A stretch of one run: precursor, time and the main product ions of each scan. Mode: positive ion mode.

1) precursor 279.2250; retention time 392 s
279.225 ... 7
215.018 ... 6
173.128 ... 11
163.144 ... 4
159.113 ... 8
149.128 ... 16
149.093 ... 6
147.113 ... 7
145.096 ... 8
137.127 ... 7
135.113 ... 13
133.098 ... 8
131.082 ... 22
123.115 ... 11
121.098 ... 13
119.083 ... 7
109.098 ... 37
107.084 ... 19
105.068 ... 7
105.043 ... 5
96.087 ... 7
95.083 ... 100
93.068 ... 24
91.052 ... 12
82.070 ... 5
81.068 ... 89
79.053 ... 17
67.054 ... 35

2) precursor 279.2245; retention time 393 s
279.223 ... 5
173.128 ... 11
159.113 ... 8
149.128 ... 11
149.092 ... 5
147.112 ... 10
145.097 ... 12
137.129 ... 7
135.112 ... 14
133.097 ... 9
131.081 ... 16
123.113 ... 10
121.097 ... 13
119.082 ... 6
109.098 ... 33
107.083 ... 17
105.067 ... 10
105.042 ... 5
96.087 ... 7
95.083 ... 100
95.047 ... 5
93.068 ... 27
91.052 ... 10
82.072 ... 6
81.068 ... 89
79.053 ... 21
69.069 ... 4
67.053 ... 39

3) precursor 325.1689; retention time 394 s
215.016 ... 9
213.045 ... 9
197.006 ... 6
178.996 ... 4
163.111 ... 4
163.072 ... 6
159.113 ... 4
157.096 ... 5
156.985 ... 100
155.008 ... 4
149.056 ... 6
145.096 ... 5
138.975 ... 44
136.996 ... 28
133.097 ... 8
123.113 ... 4
121.098 ... 5
119.083 ... 7
110.982 ... 20
107.084 ... 8
105.070 ... 4
105.030 ... 25
98.982 ... 35
95.083 ... 9
93.067 ... 5
81.069 ... 9
69.069 ... 4
67.055 ... 4

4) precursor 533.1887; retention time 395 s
522.139 ... 4
521.136 ... 13
507.120 ... 2
505.132 ... 7
504.129 ... 32
503.126 ... 100
400.105 ... 2
399.102 ... 10
381.092 ... 2
364.117 ... 2
363.122 ... 11
362.119 ... 87
359.072 ... 5
341.063 ... 2
313.087 ... 2
301.101 ... 2
215.016 ... 10
197.006 ... 7
178.997 ... 4
164.075 ... 8
163.071 ... 74
160.987 ... 2
106.034 ... 7
105.031 ... 85

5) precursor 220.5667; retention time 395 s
217.067 ... 5
215.017 ... 100
197.007 ... 77
183.999 ... 5
178.996 ... 51
168.990 ... 15
160.985 ... 17
150.979 ... 19
116.997 ... 8
105.031 ... 90
95.049 ... 21
91.053 ... 5
77.037 ... 7

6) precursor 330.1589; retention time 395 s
283.114 ... 6
275.196 ... 6
265.105 ... 5
217.071 ... 6
215.016 ... 42
197.006 ... 20
178.997 ... 10
163.107 ... 5
163.070 ... 15
151.109 ... 13
150.058 ... 5
149.056 ... 100
137.091 ... 7
133.098 ... 14
131.082 ... 6
119.082 ... 6
109.098 ... 15
107.083 ... 7
107.045 ... 5
106.034 ... 5
105.065 ... 7
105.031 ... 81
95.083 ... 9
95.048 ... 8
93.066 ... 12
91.052 ... 5
81.068 ... 5
67.054 ... 5

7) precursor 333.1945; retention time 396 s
333.194 ... 16
315.184 ... 5
289.171 ... 27
271.161 ... 6
215.017 ... 14
197.006 ... 6
178.997 ... 4
177.121 ... 4
177.086 ... 5
163.072 ... 7
159.075 ... 9
150.060 ... 8
149.055 ... 100
147.076 ... 4
145.058 ... 4
135.076 ... 10
133.097 ... 4
125.093 ... 6
119.082 ... 6
107.082 ... 8
107.047 ... 6
106.034 ... 6
105.068 ... 7
105.031 ... 39
97.098 ... 8
93.068 ... 6
91.053 ... 5
79.050 ... 4

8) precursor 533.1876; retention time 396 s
531.350 ... 2
522.137 ... 4
521.135 ... 12
505.130 ... 7
504.128 ... 30
503.125 ... 100
400.104 ... 3
399.102 ... 10
364.120 ... 2
363.120 ... 10
362.119 ... 75
359.069 ... 5
341.061 ... 2
301.100 ... 2
215.017 ... 14
197.006 ... 7
178.996 ... 4
164.074 ... 10
163.071 ... 76
149.054 ... 2
106.034 ... 7
105.031 ... 91

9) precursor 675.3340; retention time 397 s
366.130 ... 14
365.126 ... 79
338.098 ... 4
337.096 ... 52
335.203 ... 4
334.198 ... 21
333.195 ... 100
331.178 ... 2
316.188 ... 2
315.185 ... 11
163.071 ... 2

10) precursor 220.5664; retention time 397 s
217.066 ... 5
215.017 ... 100
198.013 ... 9
197.005 ... 62
178.996 ... 29
168.990 ... 10
160.987 ... 16
150.981 ... 15
141.087 ... 5
116.996 ... 11
106.038 ... 5
105.034 ... 45
95.047 ... 15
81.032 ... 4
77.037 ... 11

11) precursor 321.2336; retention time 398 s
321.235 ... 36
265.173 ... 25
215.019 ... 10
180.141 ... 13
179.138 ... 100
177.122 ... 8
163.109 ... 7
159.111 ... 8
151.107 ... 18
149.091 ... 16
145.098 ... 10
136.995 ... 12
135.076 ... 11
133.098 ... 17
131.081 ... 13
123.076 ... 42
121.098 ... 10
109.099 ... 7
109.060 ... 9
107.083 ... 11
107.046 ... 15
105.066 ... 7
105.032 ... 9
95.082 ... 9
95.046 ... 7
93.067 ... 12
91.053 ... 8
79.053 ... 11

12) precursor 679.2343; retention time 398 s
677.392 ... 4
676.892 ... 8
676.387 ... 12
367.133 ... 2
366.130 ... 17
365.126 ... 74
339.100 ... 3
338.099 ... 18
337.095 ... 100
335.210 ... 3
334.198 ... 4
333.195 ... 7

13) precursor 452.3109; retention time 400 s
331.142 ... 4
318.191 ... 4
317.187 ... 23
313.159 ... 4
295.065 ... 6
273.164 ... 3
261.130 ... 7
256.155 ... 2
255.154 ... 13
217.101 ... 17
201.109 ... 2
173.076 ... 14
164.133 ... 4
163.128 ... 39
163.072 ... 3
163.025 ... 3
157.082 ... 27
156.071 ... 10
155.066 ... 100
149.056 ... 4
146.122 ... 3
145.118 ... 32
127.072 ... 3
111.041 ... 12
107.068 ... 5
105.030 ... 6
101.093 ... 8
89.058 ... 20

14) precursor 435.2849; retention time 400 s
317.189 ... 13
261.127 ... 6
255.152 ... 3
217.102 ... 10
173.077 ... 14
163.129 ... 17
163.071 ... 3
158.086 ... 5
157.081 ... 18
156.069 ... 10
155.066 ... 100
149.055 ... 3
146.122 ... 2
145.118 ... 15
139.071 ... 3
129.052 ... 2
127.072 ... 4
113.056 ... 2
111.041 ... 16
107.067 ... 5
105.030 ... 4
101.093 ... 6
89.057 ... 21

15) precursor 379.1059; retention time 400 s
379.108 ... 4
351.180 ... 3
336.242 ... 4
293.256 ... 4
277.222 ... 3
276.227 ... 18
259.202 ... 3
180.132 ... 4
164.074 ... 6
163.109 ... 3
163.072 ... 100
154.116 ... 3
147.113 ... 3
135.114 ... 2
107.081 ... 2
106.033 ... 6
105.068 ... 2
105.031 ... 70
100.110 ... 3
95.084 ... 2
93.068 ... 3
83.086 ... 2

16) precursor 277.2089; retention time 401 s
277.208 ... 52
179.138 ... 28
177.123 ... 8
163.107 ... 18
161.129 ... 20
159.113 ... 10
151.107 ... 45
149.128 ... 20
147.112 ... 20
145.098 ... 10
135.113 ... 56
133.097 ... 32
131.082 ... 18
121.098 ... 41
119.082 ... 25
117.068 ... 10
109.098 ... 32
107.082 ... 63
105.067 ... 37
105.042 ... 17
95.083 ... 59
95.047 ... 23
93.068 ... 100
91.052 ... 46
81.068 ... 47
81.031 ... 9
79.053 ... 47
67.054 ... 14

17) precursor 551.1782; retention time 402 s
193.080 ... 7
163.070 ... 3
150.059 ... 10
149.055 ... 100
105.030 ... 11

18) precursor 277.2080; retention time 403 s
277.208 ... 33
179.138 ... 26
163.107 ... 14
161.127 ... 14
151.107 ... 48
149.128 ... 18
147.113 ... 12
145.098 ... 8
135.113 ... 64
133.096 ... 21
121.098 ... 37
119.082 ... 24
109.098 ... 20
109.060 ... 10
107.082 ... 57
107.046 ... 8
105.066 ... 39
105.042 ... 21
97.062 ... 8
95.083 ... 40
95.046 ... 21
94.071 ... 9
93.067 ... 100
91.052 ... 42
81.068 ... 38
81.032 ... 8
79.053 ... 55
67.054 ... 15

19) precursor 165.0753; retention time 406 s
106.034 ... 16
105.032 ... 100
96.050 ... 3
95.046 ... 32
78.040 ... 3
77.037 ... 24

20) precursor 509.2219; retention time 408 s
505.127 ... 6
504.125 ... 29
503.122 ... 87
400.102 ... 17
399.098 ... 59
382.093 ... 4
381.088 ... 12
363.120 ... 10
362.116 ... 72
319.038 ... 11
313.085 ... 4
302.103 ... 3
301.100 ... 31
301.026 ... 3
295.076 ... 4
261.070 ... 5
249.088 ... 5
240.084 ... 3
215.015 ... 17
209.059 ... 3
197.006 ... 9
178.996 ... 6
164.073 ... 12
163.069 ... 100
160.985 ... 3
106.034 ... 6
105.030 ... 90
99.078 ... 2

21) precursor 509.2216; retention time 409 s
505.127 ... 5
504.125 ... 26
503.121 ... 77
400.101 ... 13
399.098 ... 56
382.095 ... 4
381.089 ... 12
363.118 ... 8
362.116 ... 81
319.039 ... 13
313.082 ... 4
301.099 ... 29
301.032 ... 4
261.067 ... 5
249.085 ... 5
215.015 ... 19
209.058 ... 3
197.005 ... 11
184.994 ... 6
184.068 ... 15
178.996 ... 5
164.073 ... 10
163.070 ... 100
160.987 ... 3
106.034 ... 4
105.030 ... 91
104.103 ... 8
99.079 ... 4

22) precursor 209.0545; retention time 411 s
197.003 ... 27
178.993 ... 20
160.983 ... 14
149.052 ... 37
106.032 ... 5
105.028 ... 100
95.044 ... 24
77.035 ... 17

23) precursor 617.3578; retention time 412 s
539.978 ... 12
539.253 ... 7
495.230 ... 14
451.206 ... 17
438.334 ... 8
407.182 ... 19
363.158 ... 8
291.217 ... 24
248.197 ... 9
247.192 ... 47
221.126 ... 11
177.102 ... 45
166.081 ... 12
165.082 ... 20
155.091 ... 9
147.072 ... 15
146.085 ... 14
144.069 ... 13
138.084 ... 7
133.079 ... 100
124.074 ... 21
121.058 ... 44
102.062 ... 26
89.055 ... 60
87.040 ... 13
85.097 ... 9
80.050 ... 14
73.026 ... 11

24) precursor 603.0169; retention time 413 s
495.232 ... 19
451.206 ... 22
407.183 ... 22
365.116 ... 21
363.158 ... 9
291.216 ... 29
248.196 ... 7
247.192 ... 46
221.127 ... 11
177.102 ... 47
166.081 ... 11
165.081 ... 21
155.091 ... 7
149.088 ... 10
147.072 ... 19
146.086 ... 13
144.069 ... 13
134.081 ... 8
133.079 ... 100
131.063 ... 7
124.074 ... 30
121.058 ... 48
102.062 ... 27
89.055 ... 65
87.040 ... 16
85.097 ... 14
80.051 ... 12
73.025 ... 10

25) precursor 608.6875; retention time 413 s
606.396 ... 24
605.393 ... 45
495.232 ... 22
451.207 ... 22
407.182 ... 23
363.158 ... 11
291.216 ... 29
248.197 ... 8
247.193 ... 46
221.126 ... 12
188.093 ... 7
177.103 ... 51
166.081 ... 21
165.083 ... 18
163.102 ... 7
155.092 ... 12
147.072 ... 19
146.086 ... 12
144.069 ... 24
133.079 ... 100
124.074 ... 27
121.058 ... 46
102.062 ... 21
89.055 ... 64
87.040 ... 14
85.096 ... 12
80.051 ... 8
73.026 ... 9

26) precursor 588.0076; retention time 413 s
495.232 ... 15
452.210 ... 7
451.206 ... 24
407.182 ... 23
363.160 ... 7
291.217 ... 25
248.196 ... 8
247.192 ... 47
221.126 ... 9
177.103 ... 43
175.086 ... 7
166.082 ... 9
165.081 ... 21
155.091 ... 9
149.088 ... 8
147.073 ... 17
146.086 ... 12
144.069 ... 11
133.079 ... 100
131.062 ... 9
124.074 ... 30
121.058 ... 53
102.062 ... 27
89.055 ... 68
87.040 ... 13
85.097 ... 9
80.051 ... 13
73.025 ... 12

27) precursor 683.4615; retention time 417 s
681.931 ... 7
681.428 ... 25
680.927 ... 47
680.425 ... 65
451.247 ... 9
407.218 ... 8
292.245 ... 8
291.241 ... 38
248.217 ... 12
247.213 ... 56
221.145 ... 9
177.118 ... 43
166.097 ... 9
165.096 ... 23
155.104 ... 14
149.100 ... 7
147.085 ... 16
146.099 ... 14
144.082 ... 8
133.090 ... 100
124.085 ... 25
121.068 ... 41
102.071 ... 23
89.063 ... 55
87.047 ... 12
85.104 ... 9
80.058 ... 9
73.031 ... 6

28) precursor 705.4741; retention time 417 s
703.945 ... 10
703.442 ... 29
702.941 ... 58
702.438 ... 74
451.246 ... 10
407.216 ... 9
365.147 ... 7
292.244 ... 8
291.242 ... 40
248.216 ... 11
247.213 ... 55
221.145 ... 12
177.118 ... 45
166.096 ... 11
165.096 ... 19
155.104 ... 12
149.100 ... 9
147.085 ... 15
146.098 ... 13
144.082 ... 12
133.090 ... 100
131.075 ... 7
124.085 ... 22
121.069 ... 35
102.071 ... 17
89.063 ... 49
87.047 ... 11
85.104 ... 8

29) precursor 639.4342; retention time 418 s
637.901 ... 8
637.399 ... 23
636.898 ... 51
636.397 ... 73
451.246 ... 7
407.216 ... 7
292.246 ... 8
291.241 ... 34
248.217 ... 10
247.213 ... 56
221.146 ... 10
177.117 ... 41
166.096 ... 6
165.096 ... 24
155.104 ... 13
149.100 ... 8
147.085 ... 16
146.099 ... 13
134.093 ... 7
133.090 ... 100
131.074 ... 7
124.085 ... 27
121.068 ... 47
102.071 ... 21
89.063 ... 52
87.047 ... 10
85.104 ... 10
80.058 ... 9

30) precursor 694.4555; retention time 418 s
495.274 ... 24
452.250 ... 9
451.245 ... 30
407.217 ... 28
363.189 ... 11
292.244 ... 12
291.242 ... 54
273.230 ... 8
248.217 ... 13
247.213 ... 69
221.145 ... 14
188.109 ... 10
177.117 ... 52
175.102 ... 11
166.095 ... 22
165.096 ... 18
149.101 ... 9
147.085 ... 19
144.081 ... 23
134.093 ... 8
133.090 ... 100
131.074 ... 9
124.085 ... 9
121.068 ... 27
102.071 ... 9
89.063 ... 60
87.047 ... 12
85.104 ... 12

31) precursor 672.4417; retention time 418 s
539.299 ... 8
495.273 ... 22
452.250 ... 9
451.245 ... 31
408.221 ... 7
407.217 ... 28
363.190 ... 11
292.245 ... 10
291.241 ... 50
273.230 ... 8
248.217 ... 13
247.213 ... 70
221.146 ... 14
177.118 ... 50
175.103 ... 10
166.095 ... 18
165.096 ... 19
155.104 ... 8
149.100 ... 12
147.084 ... 19
144.082 ... 22
133.090 ... 100
131.074 ... 8
124.085 ... 12
121.068 ... 31
89.063 ... 57
87.047 ... 11
85.105 ... 11

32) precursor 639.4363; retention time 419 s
637.905 ... 9
637.404 ... 34
636.903 ... 68
636.400 ... 100
451.248 ... 11
407.220 ... 10
292.247 ... 8
291.243 ... 33
248.218 ... 11
247.215 ... 53
221.146 ... 8
177.119 ... 40
166.098 ... 10
165.097 ... 21
155.105 ... 13
149.101 ... 8
147.086 ... 16
146.100 ... 11
144.082 ... 11
133.091 ... 99
124.085 ... 21
121.069 ... 46
102.071 ... 20
89.063 ... 56
87.048 ... 11
85.105 ... 10
80.059 ... 10
73.032 ... 8

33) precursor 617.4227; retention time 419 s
615.892 ... 9
615.390 ... 31
614.889 ... 65
614.387 ... 100
495.277 ... 6
451.248 ... 10
407.220 ... 10
292.247 ... 7
291.243 ... 33
248.219 ... 11
247.215 ... 55
221.147 ... 8
177.119 ... 38
166.098 ... 9
165.097 ... 25
155.105 ... 13
149.101 ... 10
147.086 ... 17
146.100 ... 9
144.083 ... 7
133.091 ... 90
124.085 ... 22
121.069 ... 47
102.072 ... 21
89.063 ... 52
87.048 ... 10
85.104 ... 9
80.058 ... 8

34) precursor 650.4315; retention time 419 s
539.303 ... 9
495.276 ... 25
452.253 ... 11
451.249 ... 38
407.219 ... 36
363.191 ... 14
337.118 ... 9
292.246 ... 11
291.243 ... 52
273.232 ... 8
248.218 ... 14
247.215 ... 76
221.147 ... 16
188.110 ... 11
177.118 ... 53
175.103 ... 9
166.097 ... 17
165.097 ... 23
149.101 ... 12
147.086 ... 21
144.082 ... 23
134.094 ... 8
133.091 ... 100
131.075 ... 10
121.069 ... 33
89.063 ... 61
87.048 ... 12
85.104 ... 12

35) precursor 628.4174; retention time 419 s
539.303 ... 11
496.280 ... 8
495.276 ... 27
452.252 ... 11
451.247 ... 38
408.222 ... 8
407.220 ... 42
363.192 ... 14
292.246 ... 12
291.243 ... 51
248.218 ... 15
247.215 ... 74
221.147 ... 15
177.119 ... 49
175.104 ... 9
166.097 ... 16
165.097 ... 20
149.101 ... 14
147.085 ... 22
144.082 ... 24
135.086 ... 8
133.091 ... 100
131.075 ... 9
124.085 ... 8
121.069 ... 39
89.063 ... 71
87.047 ... 9
85.105 ... 16

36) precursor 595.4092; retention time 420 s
593.877 ... 9
593.375 ... 35
592.875 ... 63
592.373 ... 100
495.276 ... 7
451.248 ... 11
407.221 ... 10
291.243 ... 23
248.219 ... 9
247.215 ... 50
221.146 ... 7
177.118 ... 32
166.098 ... 10
165.097 ... 20
155.105 ... 10
149.101 ... 7
147.086 ... 16
146.099 ... 8
144.082 ... 9
135.085 ... 7
133.091 ... 79
124.086 ... 19
121.069 ... 54
102.072 ... 16
89.063 ... 44
87.048 ... 11
85.105 ... 10
80.058 ... 8

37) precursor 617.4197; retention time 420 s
615.891 ... 9
615.391 ... 31
614.890 ... 65
614.387 ... 100
495.277 ... 10
451.250 ... 13
407.220 ... 12
292.246 ... 7
291.244 ... 27
248.218 ... 9
247.215 ... 48
221.148 ... 7
177.118 ... 33
166.097 ... 9
165.097 ... 19
155.106 ... 8
149.101 ... 10
147.086 ... 16
146.100 ... 7
144.083 ... 12
133.091 ... 82
124.086 ... 17
121.069 ... 42
102.071 ... 16
89.063 ... 53
87.048 ... 8
85.105 ... 10
80.058 ... 10

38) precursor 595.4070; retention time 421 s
593.879 ... 9
593.377 ... 33
592.875 ... 71
592.373 ... 100
495.276 ... 9
451.249 ... 12
407.221 ... 11
291.243 ... 24
248.219 ... 8
247.215 ... 46
221.147 ... 7
177.119 ... 29
166.098 ... 10
165.097 ... 19
155.105 ... 8
149.101 ... 9
147.085 ... 16
146.099 ... 8
144.083 ... 11
135.086 ... 7
133.091 ... 76
124.086 ... 15
121.069 ... 47
102.072 ... 16
89.063 ... 43
87.048 ... 8
85.105 ... 10
80.058 ... 7

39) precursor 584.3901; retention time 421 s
582.357 ... 13
581.358 ... 25
539.303 ... 11
495.276 ... 32
452.251 ... 12
451.248 ... 46
407.221 ... 40
363.193 ... 18
292.247 ... 10
291.244 ... 46
248.217 ... 15
247.216 ... 78
221.147 ... 10
177.119 ... 39
166.098 ... 13
165.098 ... 22
163.119 ... 11
149.101 ... 14
147.086 ... 27
144.082 ... 20
135.086 ... 9
133.091 ... 100
124.085 ... 9
121.069 ... 51
102.072 ... 9
89.063 ... 69
87.048 ... 9
85.105 ... 17

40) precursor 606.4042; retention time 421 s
603.374 ... 9
539.303 ... 13
495.276 ... 25
452.253 ... 12
451.248 ... 35
408.224 ... 9
407.221 ... 35
363.192 ... 11
292.247 ... 9
291.243 ... 38
248.219 ... 12
247.215 ... 74
221.147 ... 10
177.119 ... 48
166.097 ... 17
165.097 ... 15
163.118 ... 9
163.082 ... 12
149.101 ... 15
149.064 ... 13
147.086 ... 26
144.083 ... 22
135.085 ... 11
133.091 ... 100
121.069 ... 46
89.063 ... 60
87.048 ... 10
85.105 ... 12

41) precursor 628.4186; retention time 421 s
625.386 ... 12
539.307 ... 10
496.276 ... 8
495.277 ... 22
452.251 ... 9
451.250 ... 34
407.220 ... 30
363.193 ... 17
292.248 ... 9
291.243 ... 42
248.217 ... 12
247.214 ... 58
221.147 ... 12
209.125 ... 9
177.119 ... 51
166.096 ... 16
165.097 ... 21
163.119 ... 10
149.102 ... 21
147.085 ... 21
144.083 ... 23
133.091 ... 100
131.075 ... 9
124.085 ... 11
121.070 ... 39
89.063 ... 65
87.048 ... 12
85.105 ... 10

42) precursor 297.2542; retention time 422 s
279.242 ... 9
170.132 ... 9
169.129 ... 100
155.149 ... 30
153.132 ... 6
151.119 ... 6
149.137 ... 8
147.122 ... 7
137.137 ... 8
135.122 ... 20
133.107 ... 7
131.090 ... 5
127.117 ... 8
125.100 ... 6
123.122 ... 6
121.105 ... 12
119.089 ... 7
113.064 ... 5
109.105 ... 29
107.089 ... 12
97.068 ... 6
95.089 ... 47
93.074 ... 18
91.059 ... 6
83.089 ... 7
81.074 ... 37
79.058 ... 12
67.057 ... 10

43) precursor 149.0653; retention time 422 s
149.066 ... 16
106.048 ... 9
105.040 ... 100
96.056 ... 4
95.054 ... 35
77.043 ... 28

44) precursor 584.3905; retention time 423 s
582.358 ... 16
581.356 ... 31
495.277 ... 27
452.253 ... 10
451.248 ... 35
408.222 ... 9
407.221 ... 39
393.238 ... 9
363.192 ... 12
291.243 ... 33
248.221 ... 10
247.214 ... 57
241.224 ... 9
177.119 ... 41
166.097 ... 16
165.097 ... 19
163.119 ... 13
155.018 ... 12
149.101 ... 15
147.085 ... 18
144.083 ... 12
135.085 ... 14
133.091 ... 100
121.069 ... 43
102.072 ... 11
89.064 ... 70
87.049 ... 11
85.105 ... 15

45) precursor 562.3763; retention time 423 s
559.354 ... 13
495.279 ... 27
451.249 ... 38
445.201 ... 33
407.222 ... 36
371.259 ... 19
365.173 ... 14
363.195 ... 17
347.124 ... 41
291.244 ... 32
248.219 ... 16
247.214 ... 57
227.136 ... 35
189.119 ... 27
177.118 ... 43
165.098 ... 20
164.085 ... 15
163.082 ... 99
149.102 ... 22
149.065 ... 100
147.086 ... 29
144.083 ... 24
133.091 ... 87
125.101 ... 15
121.069 ... 71
105.038 ... 25
89.063 ... 66
85.105 ... 14

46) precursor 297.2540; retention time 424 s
279.241 ... 2
251.246 ... 15
233.236 ... 2
184.148 ... 11
183.145 ... 100
170.169 ... 4
169.165 ... 33
169.129 ... 12
155.149 ... 3
151.153 ... 3
141.133 ... 4
135.122 ... 6
127.080 ... 2
123.122 ... 3
121.106 ... 8
119.090 ... 2
113.064 ... 4
109.106 ... 17
107.089 ... 5
99.048 ... 2
97.105 ... 3
95.089 ... 28
93.074 ... 8
91.057 ... 2
83.089 ... 3
81.074 ... 16
79.058 ... 5
67.058 ... 6

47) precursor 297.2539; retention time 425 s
279.242 ... 5
251.247 ... 18
233.236 ... 4
184.148 ... 9
183.145 ... 100
169.165 ... 33
153.134 ... 45
151.154 ... 5
149.138 ... 5
141.133 ... 5
135.122 ... 23
123.122 ... 5
121.106 ... 16
113.064 ... 5
111.085 ... 5
109.105 ... 21
107.090 ... 15
97.105 ... 6
97.069 ... 9
95.089 ... 37
93.074 ... 18
91.058 ... 5
83.089 ... 14
83.053 ... 6
81.073 ... 23
79.058 ... 9
69.073 ... 7
67.058 ... 6

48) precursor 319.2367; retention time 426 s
319.237 ... 100
303.198 ... 28
285.184 ... 5
277.225 ... 8
273.113 ... 16
255.100 ... 14
203.071 ... 5
174.079 ... 15
171.125 ... 5
167.028 ... 10
165.073 ... 7
153.133 ... 7
151.113 ... 8
151.071 ... 10
150.068 ... 7
149.066 ... 22
137.057 ... 6
131.087 ... 5
131.008 ... 8
109.105 ... 13
107.092 ... 9
107.048 ... 7
105.074 ... 7
105.035 ... 7
98.980 ... 5
95.088 ... 7
93.075 ... 6
79.060 ... 11

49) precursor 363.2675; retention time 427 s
363.268 ... 100
353.219 ... 1
322.289 ... 3
277.113 ... 1
276.243 ... 1
273.116 ... 1
251.092 ... 1
249.158 ... 1
243.110 ... 1
229.089 ... 1
226.192 ... 2
223.142 ... 1
197.022 ... 1
180.146 ... 1
179.007 ... 1
165.098 ... 1
163.117 ... 2
163.083 ... 7
161.000 ... 1
149.065 ... 2
135.122 ... 1
133.108 ... 1
121.106 ... 1
106.044 ... 3
105.037 ... 4
93.072 ... 1
91.057 ... 1
89.065 ... 2

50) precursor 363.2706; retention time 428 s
363.271 ... 100
361.253 ... 2
335.211 ... 1
323.294 ... 2
322.292 ... 6
295.135 ... 1
277.112 ... 1
255.104 ... 1
251.094 ... 4
243.114 ... 3
229.087 ... 2
226.187 ... 2
223.142 ... 3
180.147 ... 2
164.086 ... 3
163.120 ... 2
163.085 ... 6
149.138 ... 2
145.110 ... 1
135.125 ... 1
131.092 ... 2
121.107 ... 3
109.106 ... 3
107.092 ... 2
106.043 ... 2
105.039 ... 8
95.092 ... 3
81.075 ... 2

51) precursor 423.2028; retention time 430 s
423.202 ... 100
421.307 ... 7
420.306 ... 29
371.231 ... 2
353.219 ... 1
303.166 ... 2
302.161 ... 6
301.159 ... 37
293.153 ... 1
181.000 ... 2
163.085 ... 2
163.062 ... 3
149.141 ... 1
105.040 ... 2

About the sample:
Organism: Homo sapiens
Mass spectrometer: maXis
Preparation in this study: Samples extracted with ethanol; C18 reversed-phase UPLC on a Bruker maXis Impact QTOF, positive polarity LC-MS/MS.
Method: C18 RP-UPLC maXis Impact positive mode
Material: feces
Clinical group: healthy late preterm infant
Tags: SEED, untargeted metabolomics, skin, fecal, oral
